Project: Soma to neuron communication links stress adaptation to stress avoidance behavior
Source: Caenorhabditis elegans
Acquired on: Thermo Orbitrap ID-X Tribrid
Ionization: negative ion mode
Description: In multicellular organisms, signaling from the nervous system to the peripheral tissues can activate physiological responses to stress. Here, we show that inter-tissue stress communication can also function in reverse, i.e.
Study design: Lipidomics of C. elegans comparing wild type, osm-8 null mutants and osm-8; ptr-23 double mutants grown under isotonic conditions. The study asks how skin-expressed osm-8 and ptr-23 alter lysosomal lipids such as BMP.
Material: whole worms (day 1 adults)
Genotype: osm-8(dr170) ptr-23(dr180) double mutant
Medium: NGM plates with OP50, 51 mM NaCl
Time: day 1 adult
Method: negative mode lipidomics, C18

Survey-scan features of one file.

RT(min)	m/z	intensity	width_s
18.14	299.2591	5.0e4	50
18.14	447.2596	4.9e4	14
18.14	289.0304	4.8e4	21
18.14	274.1376	4.6e4	125
18.14	468.2814	4.4e4	15
18.14	404.2004	4.1e4	18
18.14	274.1012	4.0e4	18
18.17	663.5566	2.8e5	6
18.17	736.6457	2.5e5	11
18.17	644.5751	2.1e5	6
18.17	608.5967	2.1e5	6
18.17	271.2277	6.9e4	222
18.17	507.3541	4.9e4	23
18.17	339.1810	4.8e4	24
18.17	475.2909	4.7e4	24
18.17	397.3319	4.3e4	15
18.17	411.3112	4.3e4	23
18.17	535.3122	3.9e4	24
18.19	814.6404	2.7e5	6
18.19	718.6115	2.2e5	6
18.19	882.6191	2.2e5	6
18.19	730.6348	1.5e5	6
18.19	903.6875	1.0e5	6
18.19	297.1707	5.4e4	145
18.19	775.6088	4.5e4	14
18.19	376.1691	4.0e4	27
18.22	499.2548	4.0e4	12
18.24	313.0784	2.7e5	8
18.24	894.3685	1.8e5	6
18.24	1028.7674	7.8e4	6
18.24	423.3841	4.2e4	24
18.27	917.7314	3.4e5	8
18.27	906.8480	2.6e5	6
18.27	533.2966	8.4e4	119
18.27	507.2444	7.6e4	21
18.27	418.2160	7.0e4	70
18.27	325.2384	6.6e4	67
18.27	289.1656	5.5e4	89
18.27	443.1920	5.5e4	117
18.27	575.3434	4.8e4	37
18.27	437.2025	4.7e4	29
18.27	563.2708	4.3e4	17
18.27	529.2648	3.9e4	49
18.29	934.8796	3.4e5	12
18.29	726.6240	3.1e5	6
18.29	714.6525	2.7e5	6
18.29	780.5820	2.6e5	5
18.29	932.7396	2.0e5	5
18.29	734.6411	1.9e5	5
18.29	874.6349	1.8e5	8
18.29	742.6197	1.8e5	6
18.29	739.6196	1.7e5	8
18.29	738.6243	1.6e5	6
18.29	740.6410	1.6e5	6
18.29	854.6484	1.1e5	6
18.29	875.7210	8.8e4	8
18.29	453.2341	7.3e4	24
18.29	656.5753	6.3e4	8
18.29	509.2603	5.8e4	122
18.29	505.2288	5.7e4	96
18.29	309.2798	4.8e4	174
18.29	316.1482	4.6e4	158
18.32	824.6605	3.0e5	11
18.32	299.0060	8.6e4	43
18.32	374.1898	7.9e4	84
18.32	432.2317	5.7e4	114
18.32	383.2436	5.5e4	140
18.34	781.6560	3.0e5	6
18.34	758.5781	9.8e4	14
18.37	842.6172	3.4e5	6
18.37	982.7161	2.2e5	5
18.37	840.6911	2.1e5	6
18.37	765.6603	1.1e5	5
18.39	887.7214	2.5e5	9
18.39	689.5713	1.3e5	6
18.42	826.6330	9.6e4	11
18.42	708.6141	8.6e4	9
18.45	932.7401	2.4e5	8
18.47	788.6165	5.6e4	6
18.47	758.4702	4.6e4	17
18.47	1016.7681	4.6e4	12
18.50	966.7518	8.2e4	14
18.50	271.0823	4.4e4	125
18.50	403.2698	4.1e4	11
18.52	771.4780	2.2e5	9
18.52	429.2490	6.2e4	90
18.52	299.2590	5.9e4	154
18.52	385.2592	5.0e4	90
18.52	992.7669	4.5e4	17
18.52	413.3269	4.2e4	38
18.52	283.2549	3.9e4	17
18.55	385.2229	7.7e4	20
18.55	333.1918	7.5e4	142
18.55	949.7582	6.8e4	8
18.55	471.2597	6.2e4	84
18.55	349.1501	5.7e4	169
18.55	521.2602	5.7e4	67
18.55	470.1877	5.6e4	55
18.55	325.2020	5.6e4	23
18.55	501.3066	5.1e4	34
18.55	575.3071	4.9e4	105
18.55	466.1927	4.9e4	17
18.55	475.2908	4.9e4	84
18.55	355.2123	4.7e4	133
18.55	434.2111	4.6e4	17
18.55	316.9787	4.4e4	78
18.55	270.2154	4.3e4	123
18.55	545.2965	4.3e4	90
18.55	454.1927	4.3e4	108
18.55	423.3839	4.2e4	40
18.55	311.1136	4.2e4	20
18.55	341.9657	4.0e4	12
18.55	543.2807	4.0e4	17
18.55	391.3149	3.9e4	12
18.55	257.2121	3.9e4	15
18.57	697.6094	3.5e5	8
18.57	778.6168	2.2e5	5
18.57	876.6477	1.6e5	6
18.57	305.0230	1.3e5	194
18.57	948.8951	1.3e5	5
18.57	489.2339	9.6e4	84
18.57	421.2440	6.2e4	17
18.57	340.2935	5.4e4	50
18.57	339.1446	5.4e4	105
18.57	491.2859	5.1e4	92
18.57	334.1588	4.9e4	93
18.57	383.2072	4.9e4	86
18.57	366.2704	4.8e4	139
18.57	437.2389	4.7e4	135
18.57	431.2647	4.6e4	18
18.57	314.0099	4.3e4	15
18.57	485.2750	4.2e4	18
18.57	263.9496	4.2e4	14
18.57	455.3376	3.9e4	12
18.60	986.7571	1.0e5	6
18.60	419.2647	5.1e4	140
18.60	375.2384	5.0e4	18
18.60	462.2425	4.8e4	82
18.60	677.5724	4.7e4	15
18.60	355.2487	4.5e4	46
18.60	437.2025	4.3e4	17
18.62	341.1235	4.0e4	90
18.65	697.6533	2.5e5	6
18.65	732.6275	1.9e5	6
18.65	980.7676	1.2e5	6
18.65	272.1220	4.5e4	147
18.67	715.6200	2.6e5	6
18.67	901.7367	8.9e4	9
18.70	652.6243	1.9e5	6
18.73	1493.9478	5.0e4	14
18.73	455.2647	4.9e4	44
18.73	719.4651	3.9e4	37
18.75	634.6126	3.4e5	6
18.75	756.6507	3.3e5	6
18.75	778.6168	3.0e5	6
18.75	776.6377	2.4e5	6
18.75	680.6192	2.0e5	6
18.75	748.6063	1.6e5	6
18.75	814.5843	1.2e5	11
18.75	347.2072	5.8e4	157
18.75	393.2126	5.5e4	81
18.75	515.2495	5.0e4	87
18.75	531.3172	4.9e4	35
18.75	341.2694	4.7e4	143
18.75	519.3169	4.6e4	9
18.75	367.0384	4.4e4	14
18.75	343.2487	4.3e4	113
18.75	889.7361	4.1e4	8
18.78	814.6320	2.6e5	8
18.78	473.2746	4.8e4	116
18.78	387.2748	4.0e4	11
18.78	403.2698	3.9e4	104
18.80	856.6327	3.0e5	6
18.80	838.6746	2.5e5	8
18.80	818.6871	1.8e5	6
18.80	890.6629	8.8e4	5
18.83	1028.7675	2.3e5	8
18.83	759.4781	9.4e4	14
18.83	721.5982	7.2e4	11
18.83	413.2541	4.3e4	84
18.85	695.5829	1.4e5	11
18.85	1002.7519	1.2e5	6
18.88	968.7665	7.6e4	6
18.93	772.4859	2.9e5	12
18.93	1030.7786	9.2e4	11
18.93	805.6556	7.9e4	6
18.95	353.2694	4.7e4	93
18.98	838.6222	3.5e5	5
18.98	779.6762	3.4e5	6
18.98	800.6763	2.6e5	5
18.98	313.0784	1.9e5	11
19.00	711.6250	2.3e5	6
19.00	828.6476	8.7e4	9
19.06	1016.7672	2.2e5	6
19.06	1004.7668	5.6e4	8
19.06	315.1085	5.4e4	111
19.06	283.0286	3.9e4	14
19.08	699.6253	3.3e5	6
19.08	709.5986	8.7e4	12
19.08	387.0258	8.2e4	129
19.08	317.9766	7.0e4	191
19.08	510.2189	4.0e4	58
19.08	295.1186	4.0e4	107
19.11	922.4000	3.2e5	6
19.11	884.4541	2.6e5	6
19.11	798.3939	1.8e5	6
19.11	994.7827	1.4e5	8
19.11	339.1810	4.8e4	103
19.13	1495.9651	7.0e4	11
19.13	271.9403	5.1e4	103
19.13	349.1865	5.1e4	120
19.13	367.0384	4.8e4	65
19.13	487.2182	4.2e4	78
19.13	397.2229	4.0e4	119
19.16	800.6764	3.5e5	9
19.16	711.6252	3.4e5	6
19.16	792.6326	1.3e5	11
19.16	551.2708	4.3e4	61
19.16	531.3173	4.2e4	69
19.16	561.2914	4.0e4	125
19.18	773.6614	3.1e5	9
19.18	852.6902	1.0e5	15
19.21	854.6632	1.7e5	8
19.21	746.6429	1.3e5	9
19.21	760.4858	1.3e5	12
19.23	992.7671	5.1e4	12
19.29	313.0784	1.4e5	8
19.29	1008.7972	8.6e4	17
19.29	954.7518	6.5e4	11
19.31	773.4937	2.6e5	12
19.31	982.7825	1.2e5	6
19.31	990.7888	4.1e4	9
19.34	966.7882	9.8e4	6
19.36	834.6798	2.5e5	5
19.36	814.6923	2.0e5	5
19.36	261.1706	4.7e4	124
19.39	1006.7835	1.6e5	6
19.39	517.3016	6.5e4	64
19.39	371.2436	4.0e4	132
19.41	868.6791	8.1e4	6
19.41	981.7715	7.7e4	17
19.41	931.7597	7.4e4	12
19.41	295.2278	5.7e4	136
19.41	401.2542	5.1e4	124
19.41	273.1707	4.8e4	85
19.41	392.1559	4.5e4	17
19.46	493.4986	1.0e5	14
19.46	1018.7826	5.9e4	14
19.46	256.1997	5.1e4	147
19.46	447.2701	4.6e4	100
19.49	1497.9788	5.4e4	11
19.49	397.3320	3.9e4	127
19.49	376.1691	3.9e4	26
19.51	842.6632	1.2e5	8
19.51	980.7675	1.0e5	12
19.51	367.2851	4.3e4	92
19.51	473.2011	4.0e4	126
19.54	787.6774	1.7e5	5
19.54	369.2643	5.1e4	57
19.57	313.0784	1.3e5	6
19.57	761.4936	8.7e4	9
19.57	385.2957	4.3e4	53
19.59	980.8037	1.1e5	8
19.59	679.5877	8.2e4	17
19.59	945.7742	5.1e4	15
19.62	723.6141	1.2e5	8
19.62	993.8069	6.3e4	15
19.62	954.7876	5.4e4	9
19.62	399.2749	4.2e4	142
19.64	529.4624	3.9e4	116
19.67	994.7830	2.5e5	9
19.67	774.5014	1.6e5	11
19.67	1022.8137	1.1e5	6
19.69	856.6788	2.6e5	8
19.69	583.5125	1.2e5	8
19.69	968.7666	1.2e5	6
19.72	798.7185	2.5e5	5
19.72	493.4986	2.5e5	8
19.72	766.6923	1.3e5	6
19.72	332.1431	4.8e4	118
19.72	399.3296	4.4e4	121
19.74	968.8034	3.1e5	9
19.74	337.2358	1.2e5	185
19.74	992.8039	1.1e5	12
19.74	299.2015	7.5e4	77
19.74	418.3252	4.3e4	88
19.74	447.2597	4.2e4	111
19.77	313.0784	1.2e5	6
19.77	297.2797	1.0e5	220
19.77	1020.7985	7.0e4	12
19.77	325.3111	6.0e4	139
19.77	943.7596	5.0e4	9
19.77	933.7753	4.6e4	9
19.79	1014.7883	3.1e5	6
19.79	950.4311	2.8e5	6
19.79	754.6925	2.4e5	6
19.79	737.6300	1.0e5	6
19.79	1090.8021	4.4e4	9
19.82	768.7083	3.1e5	6
19.82	982.7832	2.6e5	8
19.82	283.2555	6.9e4	78
19.84	870.6944	1.1e5	6
19.84	980.8033	8.0e4	12
19.87	995.8225	5.0e4	11
19.90	285.0355	4.2e4	77
19.92	1006.8198	7.5e4	6
19.92	959.7906	7.3e4	8
19.92	750.6973	5.1e4	12
19.95	996.7983	2.2e5	9
19.95	798.7183	1.9e5	6
19.95	313.0784	9.9e4	8
19.95	257.2398	6.7e4	120
19.95	776.0110	4.9e4	6
19.97	782.7237	1.3e5	4
19.97	970.7808	5.8e4	9
20.00	283.2541	5.0e4	53
20.00	777.5912	4.8e4	41
20.02	1008.8342	9.2e4	7
20.02	1034.8136	5.5e4	7
20.04	463.3454	6.5e4	46
20.04	468.2812	5.9e4	69
20.04	982.8180	5.8e4	13
20.07	994.8192	3.2e5	6
20.07	313.0783	1.2e5	58
20.09	1022.8142	2.7e5	6
20.09	1016.8037	9.4e4	7
20.09	391.2883	8.8e4	81
20.09	657.5313	5.7e4	6
20.12	369.2827	1.2e5	90
20.12	521.5299	9.2e4	12
20.12	283.2742	5.2e4	62
20.14	507.5142	2.0e5	6
20.14	996.8337	2.0e5	6
20.14	751.6449	3.9e4	10
20.17	992.8035	3.4e5	6
20.17	782.7235	8.3e4	7
20.19	283.2552	7.5e4	32
20.19	968.8027	4.3e4	12
20.22	1010.8138	2.0e5	7
20.22	385.3140	8.1e4	127
20.24	365.2670	1.8e5	198
20.24	417.3218	1.4e5	115
20.24	463.3278	1.1e5	136
20.24	1018.8194	1.1e5	6
20.24	466.3104	9.9e4	134
20.24	974.7077	5.9e4	10
20.24	893.7224	4.4e4	6
20.24	777.6149	4.2e4	68
20.26	994.8187	3.3e5	7
20.26	940.5160	2.8e5	6
20.26	752.7130	1.9e5	6
20.26	611.5435	1.7e5	6
20.26	980.8033	1.6e5	10
20.26	277.1807	1.3e5	124
20.26	311.2954	1.1e5	97
20.26	391.3056	8.0e4	79
20.26	314.0098	4.9e4	87
20.26	255.2241	4.1e4	99
20.29	389.2911	8.7e4	156
20.29	258.0230	6.0e4	52
20.29	1036.8294	5.6e4	10
20.29	297.0470	4.6e4	23
20.29	451.3246	4.5e4	102
20.29	299.2226	4.5e4	142
20.31	907.7383	8.3e4	6
20.31	701.5936	7.2e4	46
20.31	1007.8226	6.1e4	7
20.34	467.3026	6.6e4	105
20.38	1008.8349	1.8e5	6
20.38	950.7080	6.6e4	5
20.40	982.8181	1.1e5	11
20.40	955.7803	5.2e4	9
20.40	1020.8333	4.0e4	18
20.45	257.1756	5.7e4	75
20.45	964.7241	4.2e4	6
20.47	283.2732	4.8e4	81
20.49	290.9686	1.4e5	50
20.49	926.7080	4.0e4	10
20.53	537.3465	1.0e5	164
20.53	549.5614	4.8e4	11
20.57	1008.8354	7.0e4	6
20.57	283.2559	6.4e4	12
20.58	775.6120	1.9e5	68
20.58	909.5064	1.7e5	3
20.58	968.5476	9.6e4	4
20.58	535.5456	5.4e4	8
20.60	1063.8741	1.5e5	5
20.62	952.7233	5.3e4	6
20.62	1010.8492	4.5e4	9
20.68	932.8276	1.6e5	4
20.68	983.8117	8.7e4	10
20.68	263.9398	7.0e4	26
20.72	283.2559	4.5e4	8
20.73	937.7703	2.9e5	9
20.74	368.2415	3.9e4	19
20.80	939.7777	6.4e4	8
20.80	946.8428	4.8e4	6
20.83	294.1789	8.1e4	147
20.85	255.2362	7.6e4	10
20.85	287.9983	7.0e4	11
